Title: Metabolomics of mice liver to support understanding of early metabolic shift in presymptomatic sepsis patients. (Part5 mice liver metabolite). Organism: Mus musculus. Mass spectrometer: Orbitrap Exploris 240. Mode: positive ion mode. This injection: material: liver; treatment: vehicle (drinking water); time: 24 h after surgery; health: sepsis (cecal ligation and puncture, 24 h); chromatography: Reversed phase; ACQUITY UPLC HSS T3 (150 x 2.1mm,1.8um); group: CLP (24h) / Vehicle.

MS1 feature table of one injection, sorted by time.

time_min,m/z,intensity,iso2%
1.39,114.055,2.4e5,-
1.39,119.959,2.0e5,-
1.40,279.191,6.6e5,-
1.40,172.166,6.0e5,-
1.40,275.135,3.4e5,-
1.40,184.094,1.8e5,-
1.40,145.134,1.1e5,-
1.41,203.086,6.9e5,-
1.41,73.969,4.1e5,-
1.41,129.066,2.6e5,-
1.41,263.087,1.4e5,-
1.41,354.285,1.2e5,-
1.42,89.964,5.4e5,-
1.42,188.176,3.1e5,-
1.43,138.055,7.0e5,-
1.43,69.045,5.8e5,-
1.43,235.092,3.5e5,-
1.44,304.161,7.9e5,-
1.44,325.113,1.6e5,-
1.44,146.165,1.3e5,-
1.44,365.105,1.2e5,-
1.46,114.091,5.1e5,-
1.46,221.113,2.3e5,-
1.46,278.128,1.9e5,-
1.46,205.082,1.9e5,-
1.47,162.076,1.1e6,-
1.47,222.097,7.9e5,-
1.47,161.092,5.5e5,-
1.47,89.964,4.3e5,-
1.47,138.052,2.8e5,-
1.47,210.089,1.2e5,-
1.47,98.060,1.1e5,-
1.47,506.143,1.1e5,-
1.48,215.995,7.6e5,-
1.48,399.108,6.9e5,-
1.48,285.053,4.6e5,-
1.49,104.107,1.2e6,-
1.49,120.066,2.8e5,-
1.50,465.169,6.4e5,-
1.50,173.042,6.0e5,-
1.50,115.087,1.5e5,-
1.51,260.053,7.0e5,-
1.51,126.055,4.4e5,-
1.51,144.065,4.3e5,-
1.51,168.087,3.1e5,-
1.51,150.076,1.8e5,-
1.51,118.943,1.7e5,-
1.53,69.045,5.6e5,-
1.53,120.102,5.6e5,-
1.53,360.150,2.2e5,-
1.54,269.117,7.7e5,-
1.54,73.969,3.6e5,-
1.54,192.123,2.4e5,-
1.54,286.115,2.3e5,-
1.54,177.956,1.9e5,-
1.54,224.113,1.3e5,-
1.54,546.203,1.1e5,-
1.55,147.076,1.2e6,-
1.55,162.956,6.4e5,-
1.55,88.022,5.9e5,-
1.55,133.074,5.2e5,-
1.55,102.055,4.3e5,-
1.55,252.163,3.9e5,-
1.55,162.076,3.4e5,-
1.55,218.150,3.4e5,-
1.55,252.144,3.3e5,-
1.55,97.028,3.1e5,-
1.55,161.092,2.5e5,-
1.55,481.014,2.3e5,-
1.55,187.071,2.2e5,-
1.55,203.103,2.0e5,-
1.55,163.940,2.0e5,-
1.55,188.128,1.9e5,-
1.55,86.060,1.8e5,-
1.55,119.959,1.5e5,-
1.55,213.016,1.5e5,-
1.55,186.112,1.5e5,-
1.55,134.961,1.3e5,-
1.55,328.161,1.3e5,-
1.55,111.055,1.2e5,-
1.55,220.118,1.1e5,-
1.55,130.050,1.1e5,-
1.56,219.098,8.9e5,-
1.56,191.103,8.7e5,-
1.56,201.087,7.6e5,-
1.56,249.108,6.6e5,-
1.56,276.119,4.7e5,-
1.56,218.113,4.6e5,-
1.56,104.071,4.3e5,-
1.56,298.151,3.6e5,-
1.56,157.061,3.6e5,-
1.56,263.087,3.3e5,-
1.56,148.060,2.7e5,-
1.56,200.103,2.4e5,-
1.56,172.992,2.0e5,-
1.56,127.050,1.6e5,-
1.56,173.092,1.3e5,-
1.56,258.109,1.2e5,-
1.57,244.129,1.2e5,-
1.58,210.061,8.5e5,-
